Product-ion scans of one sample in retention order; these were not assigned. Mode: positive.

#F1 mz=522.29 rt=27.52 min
mz,intensity
520.23,32
510.51,41
508.00,47
507.49,76
505.28,58
504.27,56
500.49,32
499.01,37
498.50,100
490.00,45
482.80,34
480.49,36
449.36,39
435.17,32
419.70,33
381.64,33
368.31,37
340.83,32
330.48,37
311.09,36
267.18,37
199.08,37

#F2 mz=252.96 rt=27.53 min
mz,intensity
253.19,38
251.13,38
244.09,42
239.94,47
239.09,40
234.94,100
230.93,37
229.10,39
228.94,39
227.96,47
220.13,43
218.94,43
216.94,41
211.44,41
210.94,39
208.93,48
186.92,44
173.97,37
168.05,45
140.92,41
119.10,41
106.47,53

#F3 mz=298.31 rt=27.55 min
mz,intensity
298.31,100
279.43,33
277.62,21
276.94,40
267.91,21
267.59,27
267.57,28
266.90,31
260.51,26
256.90,21
254.91,26
233.69,24
233.03,23
227.58,25
223.61,31
208.64,22
201.01,23
184.95,25
148.97,26
97.80,22
51.47,21
45.53,26

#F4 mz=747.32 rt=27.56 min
mz,intensity
692.42,35
653.55,36
558.03,29
539.78,31
532.18,31
514.84,29
462.20,62
461.19,100
445.16,30
435.26,34
341.83,32
306.15,33
302.15,41
299.14,32
296.38,31
296.25,32
292.10,29
266.13,36
262.78,38
242.13,30
125.13,30
111.13,32

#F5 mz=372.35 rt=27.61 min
mz,intensity
372.35,100
372.18,35
361.58,40
357.18,45
354.89,48
340.86,38
336.90,34
319.22,33
314.88,41
296.93,41
276.94,36
275.62,39
271.99,44
270.27,74
266.88,39
258.06,45
227.13,36
194.98,35
187.17,34
187.09,43
156.77,39
62.60,40

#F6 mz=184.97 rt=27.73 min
mz,intensity
185.16,30
185.10,29
184.96,32
169.47,35
163.47,32
162.01,53
156.97,27
155.46,26
155.06,27
153.07,37
149.98,27
143.98,26
142.99,30
142.97,29
134.94,62
133.98,100
126.96,37
125.99,35
124.97,37
115.97,84
106.97,29
97.97,24

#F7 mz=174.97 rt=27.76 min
mz,intensity
175.12,34
174.97,100
174.62,47
173.09,44
172.97,43
172.14,53
156.96,35
153.05,39
150.95,39
144.94,37
144.31,39
142.98,34
142.47,33
140.95,32
138.95,40
134.99,43
133.99,41
125.48,45
122.53,40
116.98,41
110.53,37
106.97,40

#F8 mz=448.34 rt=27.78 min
mz,intensity
448.35,100
438.86,35
428.35,33
427.31,35
424.00,33
418.39,38
417.69,55
417.33,36
409.41,38
406.16,33
393.11,48
392.95,36
389.85,36
385.82,36
385.52,36
385.15,33
370.09,33
349.84,35
273.67,35
255.65,40
137.10,43
58.79,33

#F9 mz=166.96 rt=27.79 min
mz,intensity
167.03,35
158.03,31
153.97,34
149.06,31
145.93,18
144.00,100
142.98,30
142.96,19
137.47,28
134.95,37
132.96,39
132.49,47
127.15,30
125.99,48
124.98,36
124.62,37
124.06,29
122.99,38
120.08,28
106.96,29
103.14,21
83.82,20

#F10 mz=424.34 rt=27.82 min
mz,intensity
424.34,100
415.30,25
398.28,27
359.24,25
347.36,24
343.10,24
339.38,23
335.50,24
318.85,24
317.69,23
309.01,24
306.92,29
299.26,24
262.33,27
262.18,21
257.93,28
253.98,27
155.09,25
144.10,22
137.09,25
135.11,44
122.98,26

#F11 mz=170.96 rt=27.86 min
mz,intensity
163.98,26
159.02,35
158.02,33
152.04,34
149.59,38
148.03,42
142.99,45
140.04,25
139.53,42
134.96,34
134.94,100
133.98,36
130.01,28
129.97,23
126.00,33
118.95,31
118.93,35
117.93,47
114.95,30
88.99,34
82.61,33
63.63,23

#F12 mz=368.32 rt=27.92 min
mz,intensity
342.87,49
328.68,44
328.62,36
325.56,49
319.08,31
308.31,34
299.92,48
296.63,30
291.93,33
273.92,37
270.92,38
261.14,37
260.65,38
260.14,100
259.62,35
251.13,43
204.18,33
191.92,30
187.08,33
184.07,30
167.11,40
148.08,39

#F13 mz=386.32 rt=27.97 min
mz,intensity
386.33,100
375.37,44
369.31,51
368.31,82
367.64,42
367.54,30
364.91,31
350.31,46
345.05,31
338.30,35
329.90,33
296.94,33
284.27,40
282.90,29
278.29,51
269.14,33
256.16,38
234.59,31
163.15,31
150.13,38
142.08,35
96.60,33

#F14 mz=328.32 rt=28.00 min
mz,intensity
317.17,15
311.32,16
310.31,100
309.21,17
306.94,15
297.92,15
296.94,14
294.60,13
290.89,14
288.95,15
287.83,21
284.17,13
280.30,23
279.43,14
276.08,20
258.38,17
228.92,14
194.95,16
177.06,15
169.02,13
131.98,13
114.11,15

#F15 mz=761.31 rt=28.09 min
mz,intensity
759.36,32
707.05,40
704.22,35
689.62,33
641.34,35
637.33,36
586.29,30
583.27,65
567.25,38
495.39,51
476.18,35
475.17,62
463.20,35
440.80,29
301.14,38
299.14,100
297.12,33
297.05,31
184.07,32
149.08,30
142.47,31
61.29,35

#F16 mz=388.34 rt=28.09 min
mz,intensity
388.33,100
367.87,27
366.65,34
359.58,35
359.29,32
347.20,28
346.91,32
342.53,28
338.89,33
338.86,28
336.91,27
336.00,35
330.88,30
328.89,37
320.89,41
289.08,27
243.21,26
226.90,25
220.96,29
200.36,34
133.03,26
119.50,41

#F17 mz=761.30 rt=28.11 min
mz,intensity
761.32,13
759.27,20
708.75,14
662.26,15
639.76,20
585.27,17
583.26,15
531.74,13
477.17,24
476.17,38
475.17,91
300.15,53
299.14,100
297.12,13
274.10,15
234.27,20
184.10,13
184.07,15
180.31,14
171.73,13
162.38,16
86.40,18

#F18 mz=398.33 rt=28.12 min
mz,intensity
398.32,100
380.95,22
372.89,32
365.07,36
362.54,26
357.89,23
357.37,25
339.39,28
325.09,24
321.62,22
321.11,26
318.86,21
309.89,34
299.90,26
299.14,42
290.22,28
287.14,25
267.88,28
194.10,34
192.96,26
152.94,24
63.85,22

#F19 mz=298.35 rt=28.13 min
mz,intensity
298.35,100
277.12,11
273.09,12
267.48,13
265.93,12
258.91,13
257.64,13
246.92,12
243.94,13
242.45,11
240.94,13
232.93,17
230.96,11
230.94,14
220.92,11
191.94,11
187.06,12
186.22,33
176.41,12
158.19,19
157.19,14
140.64,12

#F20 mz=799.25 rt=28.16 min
mz,intensity
799.24,39
711.75,39
711.70,35
665.70,46
662.73,52
650.36,37
647.75,34
642.24,67
641.31,33
641.22,100
623.23,77
609.21,42
583.74,43
541.56,39
387.31,39
359.10,33
355.10,57
354.12,37
338.08,30
327.09,30
299.14,58
221.09,45

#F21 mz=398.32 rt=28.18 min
mz,intensity
398.33,100
397.94,31
387.53,32
386.03,31
369.20,32
368.88,30
355.10,43
343.09,41
340.90,37
337.09,48
325.08,75
321.63,32
321.15,29
321.12,37
312.11,67
309.71,31
304.05,29
300.14,28
299.14,67
295.38,30
287.13,32
155.01,29

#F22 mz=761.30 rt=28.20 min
mz,intensity
761.31,12
759.29,5
708.67,4
667.18,4
586.29,6
585.27,7
584.26,4
583.25,7
581.24,4
477.17,5
476.17,11
475.17,35
430.19,4
300.14,19
299.14,100
297.12,7
287.14,6
242.33,4
180.60,4
163.79,5
136.82,4
47.53,5

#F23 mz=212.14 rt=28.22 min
mz,intensity
209.94,51
203.15,47
200.95,32
200.46,42
197.97,41
194.93,42
193.96,50
184.96,100
175.95,66
173.96,39
170.95,36
167.45,44
166.95,50
158.94,34
157.94,50
148.98,35
147.00,40
139.13,36
134.05,52
133.98,82
125.01,32
118.87,40

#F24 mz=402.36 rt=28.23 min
mz,intensity
361.11,20
355.10,16
355.09,16
343.10,41
338.35,15
331.23,22
330.63,17
325.08,35
321.62,24
321.12,33
305.12,16
300.14,32
299.14,82
287.14,34
283.27,100
239.13,15
229.30,17
197.88,16
197.70,19
197.01,16
180.03,16
156.07,15

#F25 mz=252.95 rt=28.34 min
mz,intensity
252.95,39
251.13,31
241.66,23
234.95,100
232.93,22
230.94,27
229.43,23
220.60,23
219.93,24
216.94,32
215.92,31
215.47,30
214.92,22
206.04,26
204.50,30
199.94,30
191.06,23
185.44,27
174.91,27
163.96,25
149.14,27
60.42,28

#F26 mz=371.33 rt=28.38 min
mz,intensity
371.33,27
369.35,29
349.38,32
337.09,33
336.86,27
336.62,35
333.18,27
329.91,34
329.64,37
329.12,32
327.93,34
319.24,38
305.03,32
284.63,27
284.13,29
268.26,100
259.51,42
213.41,33
184.07,38
154.08,34
141.08,33
140.29,29

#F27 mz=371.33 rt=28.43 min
mz,intensity
354.88,25
352.37,28
349.15,25
348.57,28
338.22,42
332.53,35
323.23,25
322.56,34
318.96,30
315.07,28
290.58,27
281.17,30
275.64,27
275.12,34
269.26,47
268.31,39
268.26,100
267.92,27
262.49,34
240.11,27
212.20,32
109.11,27

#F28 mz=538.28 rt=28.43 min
mz,intensity
538.29,57
536.71,40
536.26,48
521.30,62
510.01,41
508.00,44
507.50,39
507.02,43
498.57,47
498.49,100
480.49,69
475.76,52
460.32,52
451.49,39
446.89,42
431.34,39
350.11,45
330.47,40
270.17,80
264.46,39
184.07,41
107.97,45

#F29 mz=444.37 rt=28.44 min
mz,intensity
444.77,25
444.38,100
424.26,23
417.86,29
414.83,26
412.86,28
393.83,27
389.10,26
380.87,31
379.01,21
375.88,22
364.29,23
337.18,24
311.67,29
310.07,25
292.07,23
271.11,22
261.25,33
243.14,22
187.07,23
110.07,27
109.10,28

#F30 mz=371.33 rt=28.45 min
mz,intensity
369.30,21
354.87,20
345.09,22
343.55,21
342.07,19
333.56,21
331.93,22
329.55,28
299.07,21
291.43,26
279.04,26
276.26,18
272.93,23
270.15,21
269.27,25
268.27,100
268.23,18
258.89,21
248.96,20
191.20,23
187.14,23
125.72,24

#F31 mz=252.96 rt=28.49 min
mz,intensity
253.25,34
252.96,31
251.13,40
250.94,34
236.95,30
235.94,34
234.95,100
231.93,52
229.12,36
221.93,49
216.93,72
214.01,44
212.92,31
209.93,34
202.52,42
200.95,40
198.93,57
198.91,34
178.90,41
170.96,42
149.09,31
128.57,34

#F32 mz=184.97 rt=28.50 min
mz,intensity
174.48,38
173.94,43
172.97,37
170.08,47
165.06,35
164.09,47
157.95,40
153.46,38
143.99,35
142.99,96
141.96,46
133.97,37
133.03,38
130.07,32
126.98,33
124.98,74
120.95,31
115.97,100
101.95,35
97.98,36
97.96,42
93.08,29

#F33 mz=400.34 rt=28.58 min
mz,intensity
400.34,100
380.36,15
367.36,16
355.15,14
349.62,16
345.40,15
340.86,17
335.87,16
330.86,22
324.36,19
310.83,15
301.91,15
301.58,15
283.26,19
281.01,16
230.28,14
223.95,15
194.92,14
160.08,15
157.54,15
151.34,16
151.04,16

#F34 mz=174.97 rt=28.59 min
mz,intensity
175.02,39
174.97,100
161.98,35
160.09,34
160.00,57
159.09,32
159.00,23
156.96,42
155.56,33
154.90,44
144.07,28
142.48,43
138.96,36
135.09,39
134.93,30
132.02,23
126.95,43
126.01,52
123.95,43
117.94,21
97.95,16
56.29,41

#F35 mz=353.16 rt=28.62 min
mz,intensity
353.27,35
353.15,100
351.22,34
349.22,36
344.13,34
330.55,45
320.56,38
311.06,33
307.33,32
301.89,43
295.89,36
284.91,39
278.92,45
269.38,45
263.87,32
238.07,31
227.18,32
212.92,37
197.07,52
196.11,43
147.07,33
119.91,63

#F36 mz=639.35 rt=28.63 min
mz,intensity
637.34,38
623.77,44
622.21,32
578.75,39
561.81,32
465.25,32
453.39,41
396.86,33
395.71,36
380.36,35
332.01,39
327.09,32
309.16,32
305.12,32
219.10,34
211.11,38
187.08,100
176.91,35
154.12,36
110.46,34
107.09,37
69.33,42

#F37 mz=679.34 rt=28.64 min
mz,intensity
679.41,39
679.35,100
676.94,28
662.14,34
605.68,36
600.25,40
598.90,37
590.80,30
583.04,39
552.33,24
540.13,39
506.32,44
504.34,29
504.29,47
503.32,82
503.31,59
449.08,28
436.91,33
416.84,24
365.86,24
345.13,28
161.99,34

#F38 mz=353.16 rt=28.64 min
mz,intensity
353.16,100
351.19,45
339.36,43
327.88,39
322.91,48
321.11,41
320.68,54
300.86,38
295.36,42
294.13,38
289.92,53
271.07,41
270.93,42
269.64,69
254.12,49
212.11,49
204.52,44
184.07,45
168.04,43
152.16,47
113.08,58
82.59,44

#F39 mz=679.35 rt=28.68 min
mz,intensity
679.59,17
679.35,100
677.80,28
677.49,19
656.65,29
641.26,16
638.24,19
576.84,27
554.87,18
526.26,17
504.72,17
504.32,24
503.32,70
502.80,16
458.74,24
370.11,17
300.08,20
266.87,21
257.12,17
253.14,18
250.10,19
184.08,24

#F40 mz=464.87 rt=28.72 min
mz,intensity
455.81,21
435.19,17
433.13,14
420.81,20
419.84,22
415.82,17
409.10,15
407.09,13
407.04,17
402.33,16
376.61,14
371.16,18
338.91,16
323.83,15
238.46,12
217.01,18
211.15,16
184.07,100
150.02,15
148.19,13
135.05,20
129.99,15

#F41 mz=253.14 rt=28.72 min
mz,intensity
240.04,39
238.93,36
235.95,39
234.94,55
228.02,41
218.48,34
204.93,33
200.68,41
198.92,39
191.09,35
187.08,30
183.90,32
173.06,33
166.70,100
166.06,33
156.95,34
154.94,37
153.13,39
144.72,39
132.79,34
109.22,33
75.56,30

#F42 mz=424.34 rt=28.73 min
mz,intensity
424.34,100
424.15,28
417.34,31
414.14,26
407.04,30
400.63,25
386.04,24
379.64,27
375.96,28
343.18,25
342.84,25
341.41,34
321.12,33
285.24,25
285.24,34
244.95,32
221.48,29
203.17,29
170.02,29
141.02,24
134.07,32
107.09,36

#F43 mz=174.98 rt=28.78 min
mz,intensity
174.98,100
170.97,36
165.96,59
161.12,32
160.97,42
158.97,42
158.00,86
156.96,41
152.05,11
149.59,37
147.95,15
143.08,11
142.99,38
141.01,33
138.95,76
136.93,38
134.98,51
134.94,39
133.04,40
120.95,30
97.31,39
72.67,42

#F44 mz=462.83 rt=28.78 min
mz,intensity
460.34,31
460.25,31
452.77,33
446.92,32
442.03,48
440.04,37
439.21,33
438.77,36
428.12,34
420.09,33
415.17,38
406.87,42
380.26,33
377.86,41
329.25,45
275.08,35
267.00,35
228.19,55
163.07,36
160.06,100
105.14,32
70.05,30

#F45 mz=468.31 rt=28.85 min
mz,intensity
468.31,100
457.32,32
456.08,27
443.21,34
437.09,49
428.80,29
421.60,29
419.17,33
417.00,25
404.93,37
394.84,26
382.57,27
363.08,43
340.28,29
322.87,31
283.21,28
270.39,27
184.07,89
168.07,37
125.00,27
95.08,28
46.77,34

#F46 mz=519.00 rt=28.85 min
mz,intensity
519.01,33
508.49,28
507.99,55
507.50,100
501.48,29
500.30,24
499.14,30
498.99,50
498.86,24
498.49,24
495.37,35
480.50,34
467.90,24
458.47,36
457.27,23
435.23,28
434.33,28
373.09,25
341.61,33
330.47,31
315.24,25
274.95,28

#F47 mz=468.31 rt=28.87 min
mz,intensity
468.32,38
468.29,35
466.39,35
451.86,34
430.14,28
418.85,30
410.21,34
408.98,25
380.31,27
371.88,30
365.39,25
365.17,30
361.09,26
315.88,27
311.11,33
221.13,31
185.08,32
184.07,100
182.12,26
162.34,35
132.08,28
128.93,30

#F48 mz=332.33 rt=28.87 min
mz,intensity
332.33,100
330.83,20
330.21,23
320.17,37
309.16,29
308.89,16
299.91,20
297.22,19
285.90,18
285.87,16
281.86,24
279.65,29
279.15,26
277.93,16
271.73,36
265.85,28
239.13,22
230.93,24
228.13,26
207.02,21
91.05,26
87.51,22

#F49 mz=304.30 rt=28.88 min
mz,intensity
304.35,30
304.30,100
302.21,27
302.11,22
297.51,36
292.65,23
280.39,37
276.91,25
269.92,22
268.92,24
264.90,27
263.91,21
251.89,22
239.06,37
227.88,24
216.88,25
199.06,29
198.99,21
196.14,32
151.08,25
126.97,21
99.99,23

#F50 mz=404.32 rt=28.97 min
mz,intensity
404.32,100
397.44,24
392.61,24
387.38,24
382.53,23
381.12,23
378.66,22
372.20,31
369.82,23
364.20,31
349.11,29
343.09,28
333.72,23
329.08,23
287.15,23
266.61,23
265.91,22
265.63,22
257.73,22
242.92,26
195.00,23
138.09,26

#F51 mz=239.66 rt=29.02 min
mz,intensity
239.66,100
236.13,28
231.00,21
227.11,24
225.64,20
225.14,34
217.63,25
217.45,28
217.12,23
216.99,23
205.94,20
204.12,19
203.62,20
203.59,21
199.02,20
197.02,18
180.95,19
173.12,22
154.11,23
120.26,19
112.23,19
64.46,21

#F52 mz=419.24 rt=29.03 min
mz,intensity
419.24,100
417.56,39
409.63,32
400.63,41
400.13,29
399.31,43
390.74,30
385.54,33
360.13,31
355.73,38
350.78,34
335.52,35
320.11,39
311.60,31
300.13,32
289.06,38
282.85,34
265.07,30
246.17,32
199.25,37
136.07,35
100.08,32

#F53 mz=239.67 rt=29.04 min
mz,intensity
239.94,27
239.66,87
227.11,33
225.65,32
225.14,27
218.14,67
217.63,41
216.17,28
214.61,35
204.12,28
203.62,100
201.45,32
196.12,41
189.60,33
189.11,31
182.09,28
181.59,32
181.09,29
154.11,29
151.59,32
151.09,32
49.08,28

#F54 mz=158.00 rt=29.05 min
mz,intensity
155.57,21
147.98,20
142.99,29
138.95,24
137.94,21
134.48,26
133.98,100
133.01,23
132.06,29
126.97,57
126.50,25
124.97,29
116.98,26
116.94,38
116.78,22
116.15,24
115.97,29
114.53,32
112.06,26
106.99,15
106.97,30
97.96,31

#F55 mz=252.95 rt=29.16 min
mz,intensity
252.98,33
252.95,51
246.75,31
239.92,35
234.99,39
234.95,100
233.42,30
229.12,33
221.15,39
216.95,35
213.92,41
212.95,37
212.91,36
203.91,37
198.94,35
195.93,39
187.00,32
185.63,37
179.93,33
178.91,31
167.01,33
67.61,37

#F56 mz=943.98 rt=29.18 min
mz,intensity
944.18,20
943.99,100
943.62,19
926.08,18
922.00,23
896.15,23
895.34,27
889.17,26
885.65,28
880.74,15
840.15,42
837.15,28
797.68,26
790.59,22
785.01,15
729.78,18
716.66,27
715.24,23
666.76,33
504.03,22
245.18,37
100.78,19

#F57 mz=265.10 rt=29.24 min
mz,intensity
265.10,100
260.15,38
252.12,39
248.16,36
247.00,38
240.99,42
223.94,46
221.15,48
218.94,35
216.95,38
214.65,53
213.10,39
212.13,39
207.14,38
205.43,35
203.95,45
185.13,38
154.94,39
120.88,46
111.94,37
109.10,38
74.52,36

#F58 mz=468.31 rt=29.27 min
mz,intensity
468.31,74
449.20,29
436.50,32
429.02,24
419.16,37
411.34,26
401.99,22
401.31,26
351.35,24
316.84,25
309.54,23
290.67,26
282.28,25
262.84,23
241.98,26
184.07,100
155.40,24
147.11,24
125.00,37
108.05,26
104.11,40
71.45,27

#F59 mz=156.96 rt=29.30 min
mz,intensity
157.08,26
156.96,20
143.98,20
143.57,29
142.98,29
136.39,3
136.33,7
135.57,15
134.48,23
133.98,100
125.97,27
124.97,46
120.94,14
116.98,17
116.93,23
115.96,21
107.00,23
106.96,18
97.96,17
94.39,26
78.50,26
73.24,23

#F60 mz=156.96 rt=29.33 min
mz,intensity
151.98,23
142.98,83
138.95,40
136.02,25
134.98,42
133.98,98
117.97,50
116.98,36
116.93,44
115.97,100
107.46,44
106.99,26
100.01,28
89.46,40
49.57,33

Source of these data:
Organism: Mus musculus
MS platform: maXis
Material: intestine
Study: Autism MIA mouse model 20140808
Tags: proteomics
MassIVE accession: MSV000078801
